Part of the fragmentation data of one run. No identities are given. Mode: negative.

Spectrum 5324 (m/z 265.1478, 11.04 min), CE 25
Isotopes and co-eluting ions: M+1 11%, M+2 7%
big peaks, > 50 %: m/z 265.1477
small peaks, ≤ 10 %: m/z 96.9591

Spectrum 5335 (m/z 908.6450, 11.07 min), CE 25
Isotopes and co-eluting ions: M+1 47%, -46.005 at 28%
big peaks, > 50 %: m/z 908.6544
mid-size peaks, 10–50 %: m/z 329.2489; 357.2784; 848.6191
small peaks, ≤ 10 %: m/z 96.9594; 100.9614; 283.2649; 303.2341; 311.2961

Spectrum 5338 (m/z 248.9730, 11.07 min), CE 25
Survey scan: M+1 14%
big peaks, > 50 %: m/z 248.9729
small peaks, ≤ 10 %: m/z 112.9846

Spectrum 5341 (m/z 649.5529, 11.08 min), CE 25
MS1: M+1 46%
big peaks, > 50 %: m/z 84.0079
mid-size peaks, 10–50 %: m/z 301.2116; 564.5362
small peaks, ≤ 10 %: m/z 80.9153; 82.9530; 83.0239; 83.0889; 170.8235; 188.8150; 287.9960; 308.2971

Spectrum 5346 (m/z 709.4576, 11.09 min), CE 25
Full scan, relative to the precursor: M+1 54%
big peaks, > 50 %: m/z 663.4553; 709.4548
mid-size peaks, 10–50 %: m/z 87.9243; 103.9191; 159.9330; 185.9495; 385.2281; 425.2249; 620.4677; 649.4424; 663.6112; 664.4600; 665.4664; 691.4122
small peaks, ≤ 10 %: m/z 99.0444; 110.9433; 123.9454; 143.0344; 143.0705; 156.9223; 168.1041; 457.2129; 567.4101; 619.4518

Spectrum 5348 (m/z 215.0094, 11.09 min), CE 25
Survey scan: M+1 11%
big peaks, > 50 %: m/z 215.0094
small peaks, ≤ 10 %: m/z 214.9598; 215.1272

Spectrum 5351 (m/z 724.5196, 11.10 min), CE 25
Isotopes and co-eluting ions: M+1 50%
big peaks, > 50 %: m/z 115.9197; 158.9747
small peaks, ≤ 10 %: m/z 99.9246; 100.9325; 116.9273; 301.2291

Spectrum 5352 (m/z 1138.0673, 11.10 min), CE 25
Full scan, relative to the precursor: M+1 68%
big peaks, > 50 %: m/z 1138.0671
small peaks, ≤ 10 %: m/z 528.5144; 572.5214; 589.5369; 590.5335; 871.7953; 1120.0559

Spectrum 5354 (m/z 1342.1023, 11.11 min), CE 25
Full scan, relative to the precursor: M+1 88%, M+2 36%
big peaks, > 50 %: m/z 329.2485; 776.5603
mid-size peaks, 10–50 %: m/z 285.2588; 464.3141
small peaks, ≤ 10 %: m/z 231.2113; 446.3060

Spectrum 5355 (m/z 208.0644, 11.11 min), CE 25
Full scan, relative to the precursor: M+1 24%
big peaks, > 50 %: m/z 208.0643
small peaks, ≤ 10 %: m/z 79.9562; 157.8430; 163.9859; 164.1078; 176.8566

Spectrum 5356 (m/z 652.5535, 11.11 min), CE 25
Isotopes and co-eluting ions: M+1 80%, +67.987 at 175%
big peaks, > 50 %: m/z 87.0076
mid-size peaks, 10–50 %: m/z 301.2246
small peaks, ≤ 10 %: m/z 379.2456; 386.4024; 390.9337; 596.5128

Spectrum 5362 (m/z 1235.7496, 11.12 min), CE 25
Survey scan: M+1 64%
big peaks, > 50 %: m/z 152.9950; 1235.7487
mid-size peaks, 10–50 %: m/z 78.9579; 279.2330; 281.2494; 415.2258; 433.2365; 745.4777
small peaks, ≤ 10 %: m/z 96.9684; 171.0053; 280.2356; 301.2189; 327.2325; 329.2473; 417.2401; 435.2502; 463.2267; 481.2390; 489.2596; 569.2245; 697.4832; 743.4644; 881.4647; 925.8058; 927.8242

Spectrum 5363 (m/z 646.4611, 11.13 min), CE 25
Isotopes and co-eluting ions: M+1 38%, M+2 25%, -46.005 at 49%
big peaks, > 50 %: m/z 80.9157
small peaks, ≤ 10 %: m/z 78.9176; 301.2005; 301.2377

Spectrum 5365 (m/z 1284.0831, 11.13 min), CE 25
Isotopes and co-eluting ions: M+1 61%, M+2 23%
big peaks, > 50 %: m/z 255.2328; 718.5392
mid-size peaks, 10–50 %: m/z 283.2639
small peaks, ≤ 10 %: m/z 152.9946; 279.2324; 301.2012; 301.2432; 450.9104; 480.3080

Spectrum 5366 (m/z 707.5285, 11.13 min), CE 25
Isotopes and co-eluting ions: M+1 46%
big peaks, > 50 %: m/z 279.2328; 281.2484
small peaks, ≤ 10 %: m/z 117.0354; 280.2360; 282.2508; 301.2314; 344.9518; 381.2844; 399.2947; 661.4606; 689.4175

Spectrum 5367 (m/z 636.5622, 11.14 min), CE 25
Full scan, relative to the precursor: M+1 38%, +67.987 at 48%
big peaks, > 50 %: m/z 590.5479
mid-size peaks, 10–50 %: m/z 334.3118
small peaks, ≤ 10 %: m/z 81.9947; 263.2360; 301.2397; 350.3046; 444.5107; 558.5262; 560.5429

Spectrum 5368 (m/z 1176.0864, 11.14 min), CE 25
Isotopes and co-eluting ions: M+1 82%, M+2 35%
big peaks, > 50 %: m/z 564.5413
mid-size peaks, 10–50 %: m/z 80.9447; 115.0779; 160.1019; 906.6840; 1009.9832

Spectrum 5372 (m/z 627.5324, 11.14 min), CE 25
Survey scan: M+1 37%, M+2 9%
big peaks, > 50 %: m/z 276.7602; 301.2349
mid-size peaks, 10–50 %: m/z 120.9439; 151.8558; 184.1503; 301.2001; 565.8912

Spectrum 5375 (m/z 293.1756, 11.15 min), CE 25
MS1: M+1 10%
big peaks, > 50 %: m/z 221.1543; 236.1050; 293.1778
mid-size peaks, 10–50 %: m/z 193.1593; 220.1463
small peaks, ≤ 10 %: m/z 249.1864

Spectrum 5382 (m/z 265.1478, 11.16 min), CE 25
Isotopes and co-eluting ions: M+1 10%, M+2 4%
big peaks, > 50 %: m/z 265.1477
small peaks, ≤ 10 %: m/z 96.9590

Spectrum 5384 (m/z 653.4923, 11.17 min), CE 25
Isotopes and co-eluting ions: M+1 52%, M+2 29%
big peaks, > 50 %: m/z 87.0079; 88.0031; 301.2112
mid-size peaks, 10–50 %: m/z 110.9393; 160.1264; 554.2519; 569.2130; 569.5713

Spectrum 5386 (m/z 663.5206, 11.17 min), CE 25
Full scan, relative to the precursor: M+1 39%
big peaks, > 50 %: m/z 301.2178; 617.5671
mid-size peaks, 10–50 %: m/z 96.9596; 236.2252; 413.6531

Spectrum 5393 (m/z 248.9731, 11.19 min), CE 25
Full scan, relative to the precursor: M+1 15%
big peaks, > 50 %: m/z 248.9729
small peaks, ≤ 10 %: m/z 112.9845

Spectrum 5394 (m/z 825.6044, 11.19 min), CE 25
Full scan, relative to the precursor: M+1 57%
big peaks, > 50 %: m/z 825.6042
mid-size peaks, 10–50 %: m/z 793.5781; 810.5807
small peaks, ≤ 10 %: m/z 152.0462; 167.0345; 179.0341; 181.0497; 182.0577; 194.0582; 219.0659; 234.0893; 287.1288; 301.2259; 761.5510

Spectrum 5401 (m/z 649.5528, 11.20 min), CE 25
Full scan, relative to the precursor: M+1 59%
big peaks, > 50 %: m/z 84.0080
mid-size peaks, 10–50 %: m/z 389.0966; 560.5336; 564.5305

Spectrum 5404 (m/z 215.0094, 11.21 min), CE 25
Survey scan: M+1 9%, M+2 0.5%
big peaks, > 50 %: m/z 215.0093
small peaks, ≤ 10 %: m/z 215.0586; 215.1281

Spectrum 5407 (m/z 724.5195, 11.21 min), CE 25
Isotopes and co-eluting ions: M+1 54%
big peaks, > 50 %: m/z 115.9197; 158.9746
small peaks, ≤ 10 %: m/z 76.0331; 99.9247; 100.9327; 141.0609; 279.2328; 301.2149; 457.0212; 509.9022; 707.2018

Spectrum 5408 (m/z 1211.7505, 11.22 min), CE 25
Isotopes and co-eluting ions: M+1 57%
big peaks, > 50 %: m/z 152.9949; 279.2328; 1211.7504
mid-size peaks, 10–50 %: m/z 78.9578; 305.2487; 415.2249; 433.2360; 721.4811
small peaks, ≤ 10 %: m/z 96.9686; 171.0057; 301.2187; 441.2405; 459.2545; 489.2614; 569.2321; 695.4661; 777.5104; 857.4758

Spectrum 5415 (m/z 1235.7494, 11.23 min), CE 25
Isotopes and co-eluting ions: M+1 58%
big peaks, > 50 %: m/z 152.9950; 1235.7482
mid-size peaks, 10–50 %: m/z 78.9579; 279.2325; 281.2485; 415.2263; 433.2359; 435.2515; 745.4868
small peaks, ≤ 10 %: m/z 96.9689; 144.9082; 152.9739; 171.0059; 280.2363; 301.2127; 327.2336; 329.2480; 417.2423; 481.2392; 564.5353; 695.4589; 697.4822; 783.5710; 881.4771

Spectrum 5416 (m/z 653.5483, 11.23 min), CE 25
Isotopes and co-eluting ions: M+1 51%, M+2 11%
big peaks, > 50 %: m/z 301.2119
mid-size peaks, 10–50 %: m/z 88.0028; 149.0929; 170.7872; 287.7210

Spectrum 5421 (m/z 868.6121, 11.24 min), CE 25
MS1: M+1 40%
big peaks, > 50 %: m/z 112.9846
mid-size peaks, 10–50 %: m/z 152.9949; 781.5649; 822.6443
small peaks, ≤ 10 %: m/z 89.0233; 112.0595; 166.0621; 231.7780; 281.2492; 303.2343; 331.2631; 363.3260; 407.8290; 499.3170; 642.5891; 808.6087; 868.6109

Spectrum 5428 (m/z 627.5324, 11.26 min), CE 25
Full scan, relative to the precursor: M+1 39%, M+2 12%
big peaks, > 50 %: m/z 301.2131
mid-size peaks, 10–50 %: m/z 115.0475; 139.1791; 323.0108; 461.8458; 595.4637

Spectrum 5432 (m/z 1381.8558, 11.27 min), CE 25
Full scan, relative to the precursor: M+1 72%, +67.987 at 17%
big peaks, > 50 %: m/z 1335.8499
mid-size peaks, 10–50 %: m/z 101.0234; 113.0232; 119.0343; 161.0448; 1132.7770
small peaks, ≤ 10 %: m/z 85.0281; 89.0235; 95.0124; 100.0396; 143.0343; 179.0568; 220.0809; 301.2382; 325.1605; 505.9375; 614.4137; 970.7159; 1220.8152

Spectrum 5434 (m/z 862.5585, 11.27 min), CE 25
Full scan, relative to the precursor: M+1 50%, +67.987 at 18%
big peaks, > 50 %: m/z 303.2327; 794.5721
mid-size peaks, 10–50 %: m/z 311.2952
small peaks, ≤ 10 %: m/z 83.0294; 135.1349; 172.1771; 174.0651; 218.0854; 251.2876; 259.2433; 279.2293; 331.2636; 508.3396; 802.6196; 862.5647

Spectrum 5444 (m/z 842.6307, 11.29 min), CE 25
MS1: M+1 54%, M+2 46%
big peaks, > 50 %: m/z 337.3109; 755.5590; 842.6250
mid-size peaks, 10–50 %: m/z 101.0236; 152.9954; 281.2481; 301.2128; 473.3040; 796.6332; 806.6497
small peaks, ≤ 10 %: m/z 78.9582; 89.0228; 110.9455; 140.1642; 339.3272; 417.2412; 491.3133; 616.5600; 719.6647; 782.6057

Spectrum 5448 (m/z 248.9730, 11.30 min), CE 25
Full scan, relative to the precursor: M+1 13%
big peaks, > 50 %: m/z 248.9728
small peaks, ≤ 10 %: m/z 112.9846

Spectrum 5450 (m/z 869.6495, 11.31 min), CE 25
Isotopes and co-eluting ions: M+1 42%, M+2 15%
big peaks, > 50 %: m/z 112.9843; 331.2634; 332.2672; 809.6265
mid-size peaks, 10–50 %: m/z 110.9488; 172.8844; 197.0723; 260.2108; 301.2237; 331.8538; 453.8187

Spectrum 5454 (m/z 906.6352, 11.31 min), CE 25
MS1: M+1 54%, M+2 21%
big peaks, > 50 %: m/z 906.6343
small peaks, ≤ 10 %: m/z 906.2147; 906.9703; 907.0585

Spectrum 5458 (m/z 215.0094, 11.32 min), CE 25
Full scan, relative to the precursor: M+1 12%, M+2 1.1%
big peaks, > 50 %: m/z 215.0092
small peaks, ≤ 10 %: m/z 214.9609; 214.9699; 215.0478; 215.0589; 215.0713; 215.1283

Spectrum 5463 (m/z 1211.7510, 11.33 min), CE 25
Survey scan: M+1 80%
big peaks, > 50 %: m/z 152.9950; 433.2363; 1211.7479
mid-size peaks, 10–50 %: m/z 78.9579; 279.2329; 305.2486; 415.2263; 721.4799
small peaks, ≤ 10 %: m/z 96.9690; 171.0061; 301.2204; 303.0750; 303.2339; 362.0275; 432.1363; 441.2418; 459.2518; 489.2643; 695.4611

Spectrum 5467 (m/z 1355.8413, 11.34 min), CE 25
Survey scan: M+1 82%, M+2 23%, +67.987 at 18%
big peaks, > 50 %: m/z 1309.8348
mid-size peaks, 10–50 %: m/z 101.0234; 113.0231; 119.0341; 161.0445; 1106.7568
small peaks, ≤ 10 %: m/z 100.0398; 135.0217; 143.0341; 179.0572; 372.2308; 1191.7819

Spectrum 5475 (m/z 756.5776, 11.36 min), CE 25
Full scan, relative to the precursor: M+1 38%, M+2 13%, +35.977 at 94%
big peaks, > 50 %: m/z 112.9845
small peaks, ≤ 10 %: m/z 279.2320; 301.2412; 309.2797; 756.5746

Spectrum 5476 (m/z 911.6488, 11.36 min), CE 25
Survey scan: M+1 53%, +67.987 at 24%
big peaks, > 50 %: m/z 112.9846
mid-size peaks, 10–50 %: m/z 783.6365
small peaks, ≤ 10 %: m/z 188.8455; 301.2040; 301.2462; 305.2491; 329.2466; 595.9557; 643.2827; 851.6340

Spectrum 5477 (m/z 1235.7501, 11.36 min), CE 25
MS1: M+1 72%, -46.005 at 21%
big peaks, > 50 %: m/z 152.9948; 1235.7501
mid-size peaks, 10–50 %: m/z 78.9577; 279.2329; 281.2470; 415.2232; 433.2337; 745.4815
small peaks, ≤ 10 %: m/z 280.2367; 301.2062; 301.2402; 327.2323; 329.2462; 417.2454; 435.2517; 481.2354; 743.4609; 881.4808; 1139.6595

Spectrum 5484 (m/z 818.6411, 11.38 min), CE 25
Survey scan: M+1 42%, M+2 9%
big peaks, > 50 %: m/z 758.6265
mid-size peaks, 10–50 %: m/z 772.6309
small peaks, ≤ 10 %: m/z 78.9579; 89.0232; 101.0233; 113.0234; 119.0340; 168.0424; 179.0558; 592.5674; 757.6220

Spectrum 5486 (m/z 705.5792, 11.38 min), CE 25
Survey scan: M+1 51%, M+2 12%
big peaks, > 50 %: m/z 112.9847
mid-size peaks, 10–50 %: m/z 139.0067; 182.9964; 264.0999; 301.2363; 408.4059; 414.1801; 442.4520; 562.0880

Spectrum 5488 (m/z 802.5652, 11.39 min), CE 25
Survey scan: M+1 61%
big peaks, > 50 %: m/z 115.9197; 279.2328; 327.2328; 742.5385
mid-size peaks, 10–50 %: m/z 158.9748; 255.2324; 283.2419; 492.3466
small peaks, ≤ 10 %: m/z 100.9325; 191.9791; 196.0385; 229.1963; 301.2126; 340.2740; 474.3359; 480.3109

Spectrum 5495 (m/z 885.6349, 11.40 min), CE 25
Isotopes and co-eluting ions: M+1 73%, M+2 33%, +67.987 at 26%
big peaks, > 50 %: m/z 112.9846
mid-size peaks, 10–50 %: m/z 283.2635; 305.2473; 757.6241; 825.6200
small peaks, ≤ 10 %: m/z 110.9433; 168.0428; 241.0113; 284.2677; 301.2117; 301.2465; 303.2330; 306.2512; 311.2959; 312.2982; 333.2800; 334.2824; 419.2545; 445.8517; 518.1401; 581.3130

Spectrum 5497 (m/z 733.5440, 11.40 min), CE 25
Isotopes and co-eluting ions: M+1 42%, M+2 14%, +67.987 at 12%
big peaks, > 50 %: m/z 281.2476; 301.2130; 305.2487
mid-size peaks, 10–50 %: m/z 89.0232; 127.9874; 168.0561; 212.8421

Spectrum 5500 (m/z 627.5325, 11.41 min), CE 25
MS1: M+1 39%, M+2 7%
big peaks, > 50 %: m/z 132.1208; 260.2796; 301.2258; 615.5805

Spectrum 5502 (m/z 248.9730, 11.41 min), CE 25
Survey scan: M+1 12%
big peaks, > 50 %: m/z 248.9728
small peaks, ≤ 10 %: m/z 112.9845

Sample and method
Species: Mus musculus
Mass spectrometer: Thermo Q Exactive Plus Orbitrap
Genotype: wild type
Treatment: 24 h fasting then N-acetylcysteine
Time: 3 h NAC
Method: negative mode, reversed phase C18
Material: liver
Sample: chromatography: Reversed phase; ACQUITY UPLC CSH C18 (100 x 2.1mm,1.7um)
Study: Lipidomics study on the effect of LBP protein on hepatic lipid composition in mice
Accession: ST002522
